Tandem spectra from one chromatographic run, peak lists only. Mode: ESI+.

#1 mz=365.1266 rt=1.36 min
mass_to_charge <- c(207.0608, 217.0659, 243.0955, 245.0725, 251.0874, 271.9662, 336.0860, 340.9474)
y <- c(78, 78, 74, 59, 85, 85, 100, 70)

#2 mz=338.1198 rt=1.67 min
mass_to_charge <- c(183.0990, 256.8700, 269.2453, 305.1274, 318.2083, 336.3524)
y <- c(66, 72, 100, 66, 72, 66)

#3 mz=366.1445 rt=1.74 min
mass_to_charge <- c(97.9669, 243.0966, 259.0733, 261.0259, 270.0288, 290.0886, 332.8972, 341.1936, 366.1391)
y <- c(20, 20, 16, 16, 16, 20, 17, 16, 100)

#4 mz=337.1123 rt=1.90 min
mass_to_charge <- c(160.9886, 240.2348, 252.0717, 260.9908, 305.0711, 308.9214, 335.1756)
y <- c(46, 66, 59, 61, 100, 46, 39)

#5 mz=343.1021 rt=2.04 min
mass_to_charge <- c(105.0332, 108.0408, 163.0754, 164.0791, 179.0033, 181.0524, 187.0070, 199.0631, 200.0674, 238.0485, 262.0644, 269.0625, 278.0725, 289.1783, 325.0858, 327.0773, 341.1165, 341.2316)
y <- c(38, 7, 100, 23, 8, 38, 6, 8, 9, 6, 8, 8, 12, 7, 11, 15, 7, 7)

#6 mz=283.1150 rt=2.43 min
mass_to_charge <- c(111.0204, 129.0704, 135.0123, 145.0640, 158.9992, 191.1295, 209.0715, 213.9256, 229.0733, 235.0518, 254.2414, 263.1276, 265.1461, 267.1613, 268.0493, 268.0948, 281.1367, 283.1138)
y <- c(7, 9, 8, 8, 8, 7, 12, 8, 8, 8, 8, 8, 10, 9, 7, 9, 37, 100)

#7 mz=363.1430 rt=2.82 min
mass_to_charge <- c(105.0339, 123.0462, 131.0500, 131.0751, 148.0535, 163.0751, 167.0675, 177.0892, 179.0742, 181.0544, 187.0725, 189.0930, 191.0693, 222.0567, 239.0745, 290.0923, 298.0566, 325.1512)
y <- c(24, 22, 15, 16, 14, 39, 100, 21, 24, 15, 15, 16, 15, 16, 15, 16, 19, 18)

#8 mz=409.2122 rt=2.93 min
mass_to_charge <- c(111.0136, 113.0257, 129.0224, 147.0300, 173.0996, 175.0651, 217.0490, 219.0918, 231.0152, 247.0856, 248.0904, 249.1083, 265.0951, 297.1227, 318.1124, 363.2057, 373.1694, 407.1989)
y <- c(6, 6, 11, 7, 6, 5, 7, 5, 5, 100, 8, 11, 25, 5, 5, 15, 5, 6)

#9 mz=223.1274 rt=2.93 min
mass_to_charge <- c(97.1088, 107.0711, 125.0945, 141.9582, 145.1233, 145.9922, 147.0439, 163.1327, 164.1363, 165.1419, 175.0644, 186.1299, 187.0750, 193.0805, 202.0815, 207.1334, 221.1186, 223.1292)
y <- c(7, 18, 7, 7, 13, 7, 7, 100, 9, 8, 7, 7, 7, 8, 7, 13, 7, 14)

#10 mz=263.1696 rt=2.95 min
mass_to_charge <- c(126.0401, 157.0536, 163.0231, 175.0608, 175.1277, 182.1073, 183.1126, 184.0995, 193.0751, 200.1193, 201.0794, 219.0892, 225.1142, 232.0392, 234.0685, 235.0623, 243.1206, 261.1072)
y <- c(5, 5, 10, 8, 6, 100, 6, 6, 8, 5, 17, 9, 5, 8, 6, 17, 12, 6)

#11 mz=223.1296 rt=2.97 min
mass_to_charge <- c(96.9933, 107.0773, 119.0349, 130.0550, 137.1019, 145.0283, 149.0470, 151.1125, 163.0308, 163.1344, 164.1355, 207.1066, 207.1450, 214.1206, 221.1510, 223.1291)
y <- c(5, 5, 7, 7, 6, 6, 6, 7, 6, 41, 11, 5, 7, 11, 6, 100)

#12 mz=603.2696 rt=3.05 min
mass_to_charge <- c(171.0315, 191.0369, 209.0480, 211.0892, 227.0579, 228.0604, 229.0602, 245.0684, 246.0728, 247.0721, 249.0595, 263.0812, 264.0869, 333.1292, 415.1632, 416.1677, 417.1698, 433.1712)
y <- c(3, 3, 14, 4, 31, 4, 3, 35, 3, 3, 3, 15, 4, 2, 100, 17, 6, 4)

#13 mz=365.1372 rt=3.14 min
mass_to_charge <- c(105.0327, 105.0691, 109.0684, 116.0557, 168.0545, 189.0599, 202.9756, 204.0250, 237.1098, 248.1403, 285.0851, 337.1220, 339.2133, 348.1846, 350.1908, 363.1481, 363.1821, 365.1369)
y <- c(5, 6, 5, 6, 6, 6, 6, 6, 6, 9, 5, 5, 6, 6, 6, 9, 7, 100)

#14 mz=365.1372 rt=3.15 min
mass_to_charge <- c(127.0769, 150.0997, 168.0725, 173.1310, 175.1065, 181.0546, 216.0682, 224.0279, 253.1141, 258.0885, 265.0693, 278.1255, 298.7567, 348.1326, 363.1367, 363.1813, 365.1348)
y <- c(9, 7, 10, 7, 7, 8, 8, 8, 8, 7, 7, 9, 8, 9, 8, 5, 100)

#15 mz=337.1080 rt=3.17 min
mass_to_charge <- c(105.0344, 111.0475, 119.0887, 153.1008, 165.0523, 168.0775, 171.1042, 185.1139, 205.1139, 217.0628, 231.0151, 276.1923, 295.1591, 307.0367, 335.1097, 335.1388, 335.1836, 337.1047)
y <- c(8, 8, 7, 11, 8, 8, 6, 6, 8, 6, 9, 7, 7, 7, 6, 7, 38, 100)

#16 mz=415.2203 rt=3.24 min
mass_to_charge <- c(123.0460, 161.0968, 167.0710, 175.0407, 177.1143, 191.1404, 201.0370, 205.1308, 211.1083, 218.0658, 233.0788, 234.0832, 235.1248, 282.0993, 290.1053, 310.1311, 333.2453, 385.6543)
y <- c(4, 4, 5, 4, 4, 4, 4, 5, 4, 5, 100, 10, 4, 5, 6, 4, 4, 5)

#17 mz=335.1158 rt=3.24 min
mass_to_charge <- c(105.0366, 106.0340, 121.0670, 128.9868, 145.0146, 149.0587, 179.0042, 181.0366, 195.1024, 227.1603, 230.0691, 253.0729, 254.1779, 267.0513, 286.0694, 322.1069, 333.1328, 333.1683)
y <- c(14, 7, 8, 7, 11, 10, 13, 11, 7, 7, 100, 8, 7, 11, 7, 9, 8, 17)

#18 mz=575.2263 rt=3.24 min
mass_to_charge <- c(223.0707, 225.0378, 233.0803, 234.0864, 243.0613, 257.1407, 283.0710, 327.1470, 337.0946, 354.9916, 363.1232, 363.6558, 364.1375, 365.1376, 366.1384, 367.1395, 374.1915, 392.1431)
y <- c(8, 6, 15, 8, 6, 7, 7, 7, 7, 7, 8, 7, 7, 100, 22, 9, 7, 7)

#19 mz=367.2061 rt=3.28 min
mass_to_charge <- c(107.0449, 130.0820, 171.1173, 195.0974, 205.0827, 208.1061, 209.0795, 233.1049, 243.0933, 251.1218, 269.0950, 331.1894, 349.1648, 365.1354, 365.1891, 365.2346, 367.2073)
y <- c(7, 7, 8, 25, 14, 9, 7, 8, 9, 5, 7, 7, 6, 100, 35, 12, 45)

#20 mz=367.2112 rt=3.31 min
mass_to_charge <- c(91.0565, 153.0862, 181.0815, 195.0981, 205.1255, 212.0715, 251.1244, 293.1356, 309.1643, 331.1909, 335.1028, 349.1797, 349.2134, 360.6746, 365.1349, 365.1913, 365.2257, 367.2075)
y <- c(5, 5, 5, 8, 9, 5, 39, 9, 17, 6, 5, 6, 5, 6, 100, 29, 10, 100)

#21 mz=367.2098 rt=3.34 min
mass_to_charge <- c(135.0838, 183.0988, 191.1156, 193.1025, 226.1127, 237.1228, 247.1679, 251.1236, 256.9334, 265.1372, 290.9287, 291.1526, 309.1638, 312.9701, 315.1934, 365.1352, 365.1920, 367.2090)
y <- c(7, 7, 9, 8, 8, 7, 8, 36, 8, 7, 8, 17, 33, 7, 7, 100, 27, 70)

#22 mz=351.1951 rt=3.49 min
mass_to_charge <- c(111.0455, 137.0645, 154.1250, 170.0620, 171.0663, 172.0686, 178.9342, 181.1328, 192.0735, 225.1105, 253.1053, 254.1084, 277.2244, 304.1384, 315.1054, 333.0496, 349.1680, 349.1966)
y <- c(14, 20, 30, 36, 100, 25, 18, 53, 14, 67, 19, 25, 16, 16, 16, 16, 25, 47)

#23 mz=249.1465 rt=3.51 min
mass_to_charge <- c(105.0650, 108.0573, 123.0813, 129.0207, 130.0752, 137.0249, 149.0978, 171.0445, 178.0787, 198.0964, 208.9818, 211.0621, 225.0915, 229.0778, 237.1045, 240.1450, 243.0871, 249.1459)
y <- c(7, 6, 7, 7, 8, 7, 8, 8, 9, 11, 7, 7, 7, 13, 7, 6, 7, 100)

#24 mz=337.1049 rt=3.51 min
mass_to_charge <- c(119.0844, 155.1049, 161.0565, 163.0762, 188.0552, 191.1074, 231.1844, 245.1155, 261.0867, 278.8553, 303.2038, 335.1812, 335.2372, 337.1035)
y <- c(8, 8, 6, 9, 9, 6, 6, 8, 8, 7, 6, 29, 9, 100)

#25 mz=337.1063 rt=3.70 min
mass_to_charge <- c(107.0840, 167.1458, 185.1221, 229.0716, 233.0776, 238.0729, 240.0434, 247.1023, 260.1399, 335.1876, 337.1050)
y <- c(7, 8, 7, 6, 8, 13, 8, 8, 7, 25, 100)

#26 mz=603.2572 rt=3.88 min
mass_to_charge <- c(133.0864, 187.0423, 188.1043, 190.1193, 221.1374, 236.1381, 241.0918, 255.1583, 261.1157, 262.1083, 264.8331, 301.8264, 323.1068, 365.1360, 366.1416, 492.6524, 528.1724, 600.0101)
y <- c(9, 8, 9, 7, 7, 8, 7, 8, 17, 9, 8, 7, 7, 100, 30, 7, 8, 7)

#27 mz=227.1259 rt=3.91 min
mass_to_charge <- c(95.0944, 105.0365, 107.1437, 109.0994, 116.9742, 119.0823, 127.1105, 138.0415, 145.1047, 145.9288, 149.0580, 181.1135, 183.0290, 187.0967, 207.0320, 207.1350, 208.1047, 227.1243)
y <- c(7, 11, 7, 8, 6, 6, 6, 7, 6, 10, 11, 6, 7, 6, 6, 10, 7, 100)

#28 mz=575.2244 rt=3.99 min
mass_to_charge <- c(143.1071, 171.1122, 205.0913, 224.0815, 225.1453, 232.1226, 261.1073, 280.1851, 293.1782, 337.1039, 338.1058, 339.1147, 339.2133, 363.2164, 365.1310, 410.2296, 465.1749, 573.2646)
y <- c(16, 9, 16, 8, 8, 10, 31, 10, 9, 100, 17, 8, 10, 8, 15, 9, 10, 9)

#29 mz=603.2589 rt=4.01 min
mass_to_charge <- c(95.0858, 105.0712, 107.0861, 209.1170, 233.0626, 246.0753, 260.1561, 261.1092, 262.1095, 327.2095, 365.1350, 365.1906, 366.1385, 366.2097, 367.1478, 367.2116, 512.3779, 580.1663)
y <- c(7, 7, 8, 8, 7, 8, 8, 32, 9, 9, 100, 18, 36, 8, 8, 8, 8, 8)

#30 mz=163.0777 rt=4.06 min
mass_to_charge <- c(77.8983, 91.0524, 95.0488, 105.0337, 106.0377, 106.0722, 131.0522, 135.0783, 137.0529, 163.0758)
y <- c(2, 2, 2, 100, 5, 2, 2, 2, 2, 47)

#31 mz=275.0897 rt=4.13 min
mass_to_charge <- c(103.0572, 145.1046, 147.1137, 157.0671, 157.1120, 173.0917, 175.0196, 175.1117, 213.1090, 217.0892, 219.0858, 219.2123, 242.0930, 245.1092, 250.1745, 255.1773, 275.0881)
y <- c(6, 6, 6, 9, 7, 8, 6, 7, 6, 6, 9, 7, 9, 6, 7, 7, 100)

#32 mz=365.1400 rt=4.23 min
mass_to_charge <- c(105.0324, 125.0966, 149.0953, 177.1275, 195.0829, 197.0511, 206.0661, 223.0439, 233.0472, 236.0952, 241.1998, 245.1030, 282.1484, 288.0938, 347.1426, 349.1458, 363.1728, 365.1363)
y <- c(7, 7, 10, 10, 8, 8, 8, 7, 9, 9, 7, 7, 7, 8, 8, 7, 12, 100)

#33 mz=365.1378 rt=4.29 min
mass_to_charge <- c(101.0667, 107.0490, 143.0642, 167.0636, 178.0602, 201.0831, 207.1407, 211.1141, 237.0978, 243.0995, 272.1400, 279.1542, 323.1926, 339.0411, 345.1931, 363.1764, 363.2074, 365.1351)
y <- c(5, 5, 4, 6, 5, 4, 5, 5, 5, 8, 5, 5, 5, 5, 7, 18, 12, 100)

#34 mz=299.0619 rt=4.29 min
mass_to_charge <- c(106.8989, 107.0495, 108.0523, 133.0618, 134.0782, 150.1045, 184.0956, 205.0115, 221.0117, 221.1093, 222.1215, 223.1331, 257.2447, 259.0796, 276.0933, 278.1276, 293.1407, 299.0591)
y <- c(7, 100, 17, 8, 7, 7, 7, 8, 6, 8, 7, 7, 17, 7, 15, 16, 7, 7)

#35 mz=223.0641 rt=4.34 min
mass_to_charge <- c(95.0838, 117.0193, 118.9955, 119.0844, 121.0145, 122.0204, 137.0016, 151.0210, 176.9688, 192.0061, 193.8104, 196.9720, 201.0990, 207.0319, 208.0315, 209.0117, 212.0974, 223.0657)
y <- c(21, 23, 27, 19, 19, 28, 19, 34, 19, 29, 19, 19, 22, 100, 37, 45, 24, 58)

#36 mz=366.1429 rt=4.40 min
mass_to_charge <- c(127.0724, 157.1070, 203.1214, 260.1238, 298.0698, 299.1142, 301.2084, 313.1812, 328.7672, 339.6674, 342.0680, 342.1452, 349.1665, 349.1969, 351.1847, 356.6530, 358.1377, 366.1382)
y <- c(21, 18, 17, 17, 17, 19, 20, 17, 21, 17, 17, 17, 18, 31, 21, 17, 22, 100)

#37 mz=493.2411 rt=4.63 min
mass_to_charge <- c(97.0637, 111.0832, 162.0977, 187.1457, 191.1047, 209.1486, 228.1834, 235.1219, 237.1566, 248.1285, 249.2259, 263.1146, 272.0515, 321.1087, 391.2029, 447.1667, 474.1930, 493.2399)
y <- c(7, 10, 7, 8, 8, 12, 8, 8, 8, 9, 7, 10, 10, 8, 9, 8, 9, 100)

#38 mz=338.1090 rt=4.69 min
mass_to_charge <- c(117.0709, 149.0588, 155.1073, 177.0867, 178.0786, 240.2373, 245.1340, 255.2153, 258.1873, 293.1813, 297.1778, 327.6648, 336.1586, 336.1866, 338.1080)
y <- c(24, 22, 20, 23, 20, 22, 22, 25, 24, 21, 20, 26, 26, 23, 100)

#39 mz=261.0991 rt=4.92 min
mass_to_charge <- c(125.0945, 160.0791, 237.0006, 243.1585, 259.0861)
y <- c(52, 74, 48, 57, 100)

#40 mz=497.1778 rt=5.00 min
mass_to_charge <- c(136.0887, 141.0525, 149.0583, 151.1050, 163.0764, 186.0567, 230.1549, 233.0778, 251.2325, 273.1865, 328.1441, 337.0965, 439.1353, 477.3222, 481.2895, 488.6979, 495.2950, 497.1789)
y <- c(4, 4, 6, 4, 5, 4, 4, 4, 4, 7, 4, 4, 4, 6, 4, 4, 5, 100)

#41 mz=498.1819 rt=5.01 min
mass_to_charge <- c(101.0608, 105.0312, 107.0470, 108.0512, 129.0546, 145.0497, 149.0954, 195.0995, 233.0747, 261.1130, 263.1050, 291.1833, 339.1475, 371.7766, 459.5191, 479.2607, 495.2523, 498.1811)
y <- c(18, 22, 16, 17, 17, 19, 16, 16, 19, 50, 20, 16, 17, 19, 16, 23, 23, 100)

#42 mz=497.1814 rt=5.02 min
mass_to_charge <- c(99.0423, 123.0747, 139.0502, 163.0713, 165.9323, 167.0380, 219.0830, 226.0920, 237.0985, 249.1192, 251.0371, 295.1860, 305.1204, 325.1938, 441.3754, 495.2911, 495.5767, 497.1762)
y <- c(8, 8, 10, 9, 11, 9, 9, 9, 10, 9, 9, 15, 8, 9, 9, 9, 9, 100)

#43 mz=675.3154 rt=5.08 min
mass_to_charge <- c(151.1075, 228.1459, 235.1464, 243.1772, 261.1159, 281.1578, 337.1061, 365.1324, 402.2394, 415.2000, 435.1863, 437.1928, 437.3138, 438.1979, 481.2809, 504.5995, 655.3583, 673.4401)
y <- c(6, 7, 6, 7, 8, 6, 9, 11, 7, 7, 7, 100, 7, 17, 6, 7, 6, 8)

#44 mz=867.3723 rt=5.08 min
mass_to_charge <- c(96.0869, 177.1382, 247.1244, 261.1223, 263.9346, 305.1899, 348.1959, 349.1983, 394.3751, 418.7501, 437.1932, 449.2773, 451.2502, 453.1667, 454.1684, 455.1620, 613.3254, 635.3820)
y <- c(3, 3, 4, 3, 3, 3, 3, 3, 3, 3, 6, 3, 3, 100, 15, 15, 3, 3)

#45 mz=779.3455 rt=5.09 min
mass_to_charge <- c(119.0859, 179.1071, 183.0990, 199.1108, 215.1458, 234.8386, 271.1357, 301.1396, 307.2252, 363.2354, 365.1312, 437.1933, 438.1951, 439.2015, 563.2527, 603.3757, 765.3581, 777.3661)
y <- c(7, 5, 4, 5, 5, 4, 4, 4, 4, 4, 11, 100, 29, 6, 5, 4, 5, 8)

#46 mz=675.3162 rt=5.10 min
mass_to_charge <- c(121.0954, 137.0598, 149.0565, 185.1303, 191.1129, 195.1413, 321.0302, 334.1824, 365.1321, 437.1924, 438.1970, 471.2636, 483.2470, 554.8424, 610.3792, 623.3411, 641.3734, 647.2460)
y <- c(9, 7, 8, 7, 8, 8, 7, 8, 12, 100, 24, 15, 8, 8, 8, 11, 8, 8)

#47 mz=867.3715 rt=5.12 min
mass_to_charge <- c(107.0860, 133.0672, 205.0883, 245.1496, 352.1898, 373.2114, 391.8872, 437.1912, 449.2495, 453.1660, 453.7068, 454.1691, 455.1658, 499.2272, 577.3771, 592.3544, 718.5276, 726.3832)
y <- c(9, 6, 7, 7, 8, 7, 7, 15, 11, 100, 7, 36, 19, 8, 6, 7, 7, 7)

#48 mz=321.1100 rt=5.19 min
mass_to_charge <- c(133.0649, 139.0735, 149.1269, 151.0756, 157.0871, 162.1230, 169.0197, 189.0942, 224.1052, 239.0617, 239.0833, 273.7330, 279.1509, 280.0252, 281.1209, 318.3241, 319.1485, 321.1095)
y <- c(7, 7, 7, 6, 6, 6, 7, 11, 9, 6, 7, 7, 6, 8, 6, 6, 6, 100)

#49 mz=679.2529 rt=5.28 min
mass_to_charge <- c(107.0903, 134.1083, 145.0617, 161.1021, 161.1263, 227.1277, 279.2010, 281.0479, 308.1368, 337.1040, 338.1144, 365.1358, 365.1904, 365.2419, 366.1406, 367.1432, 473.5399, 663.3913)
y <- c(6, 6, 7, 8, 6, 6, 7, 7, 6, 87, 23, 100, 7, 6, 32, 6, 6, 6)

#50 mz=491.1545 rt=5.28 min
mass_to_charge <- c(105.0343, 149.0585, 160.9880, 179.0026, 197.0142, 249.0454, 267.0538, 273.0784, 333.1478, 334.0965, 335.0996, 336.0965, 345.0623, 371.0786, 372.0803, 389.0885, 475.1067, 476.1108)
y <- c(17, 20, 3, 5, 2, 4, 7, 3, 2, 100, 12, 4, 2, 8, 3, 2, 11, 8)

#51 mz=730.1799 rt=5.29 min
mass_to_charge <- c(105.0335, 106.0354, 149.0587, 155.9853, 160.9899, 197.0120, 209.1545, 215.0218, 274.0492, 400.0136, 413.2669, 416.0645, 417.0688, 419.2345, 434.0768, 435.0777, 436.0854, 637.3582)
y <- c(26, 11, 39, 9, 11, 11, 9, 24, 9, 10, 16, 77, 16, 11, 100, 27, 10, 9)

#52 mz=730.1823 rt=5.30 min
mass_to_charge <- c(105.0337, 145.1071, 149.0611, 150.0641, 160.9915, 179.0011, 197.0085, 215.0177, 413.2727, 414.2745, 416.0653, 417.0700, 417.2298, 418.0688, 420.0529, 434.0754, 435.0776, 436.0805)
y <- c(21, 9, 66, 12, 10, 19, 37, 19, 13, 10, 79, 10, 13, 10, 10, 100, 13, 11)

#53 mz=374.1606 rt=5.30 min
mass_to_charge <- c(105.0335, 106.0377, 149.0600, 150.0635, 151.0658, 315.1248, 358.2960)
y <- c(33, 6, 100, 16, 3, 2, 2)

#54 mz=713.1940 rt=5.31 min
mass_to_charge <- c(105.0325, 149.0600, 150.0705, 160.9936, 197.0085, 241.0518, 249.0423, 259.2078, 267.0509, 371.0793, 398.2203, 399.0743, 400.0792, 401.0827, 417.0852, 418.0859, 419.0837, 519.7126)
y <- c(19, 40, 11, 11, 14, 10, 12, 10, 13, 15, 11, 100, 22, 10, 50, 24, 15, 10)

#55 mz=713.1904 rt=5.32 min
mass_to_charge <- c(149.0624, 160.9872, 197.0106, 215.0210, 337.1110, 370.0496, 395.0503, 399.0761, 400.0788, 403.0277, 417.0833, 418.0863, 539.1586, 555.8124, 558.2571, 690.6644, 693.3945, 711.4052)
y <- c(24, 13, 17, 11, 17, 13, 9, 100, 28, 10, 41, 20, 9, 9, 9, 11, 9, 10)

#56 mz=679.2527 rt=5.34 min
mass_to_charge <- c(157.0622, 221.0442, 266.0575, 337.1035, 338.1098, 358.1415, 365.1346, 365.1879, 365.2310, 366.1393, 369.2659, 413.1137, 413.2592, 433.3174, 437.2124, 600.2343, 669.8090, 676.3264)
y <- c(7, 7, 6, 47, 10, 7, 100, 11, 10, 19, 8, 7, 8, 7, 7, 6, 6, 6)

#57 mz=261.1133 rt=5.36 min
mass_to_charge <- c(119.0913, 123.0836, 123.1144, 125.0945, 150.0656, 171.0497, 172.1097, 176.9398, 199.0686, 227.9852, 238.1006, 245.2227, 259.1177)
y <- c(42, 53, 51, 100, 47, 44, 53, 58, 44, 44, 42, 31, 58)

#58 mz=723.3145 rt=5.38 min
mass_to_charge <- c(105.0692, 128.0628, 162.0979, 201.1274, 209.1545, 217.1539, 285.1901, 337.1044, 338.1073, 339.2473, 340.2507, 346.2076, 409.1994, 410.2018, 645.3085, 646.2964, 689.4009, 721.4479)
y <- c(6, 3, 3, 3, 5, 4, 7, 100, 19, 11, 5, 5, 11, 7, 10, 4, 3, 5)

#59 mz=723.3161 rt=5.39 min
mass_to_charge <- c(169.0998, 175.1066, 181.1018, 196.1231, 335.1762, 335.2230, 337.1036, 338.1100, 345.2025, 346.2101, 406.2277, 409.1968, 410.1990, 550.6641, 645.3149, 646.3242, 703.3990, 721.4498)
y <- c(5, 5, 5, 5, 5, 5, 100, 20, 7, 8, 5, 10, 10, 5, 6, 9, 7, 6)

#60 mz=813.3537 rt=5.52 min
mass_to_charge <- c(121.0932, 157.1021, 167.0739, 195.1117, 209.0910, 227.1753, 251.1747, 254.0923, 310.1767, 312.1933, 313.1671, 368.1511, 493.1777, 531.2473, 733.3589, 757.4227, 810.4772, 813.3538)
y <- c(7, 8, 10, 11, 7, 9, 14, 8, 8, 7, 7, 8, 8, 9, 11, 8, 9, 100)

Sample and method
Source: Homo sapiens
Acquired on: maXis
Material: skin swab
Dataset: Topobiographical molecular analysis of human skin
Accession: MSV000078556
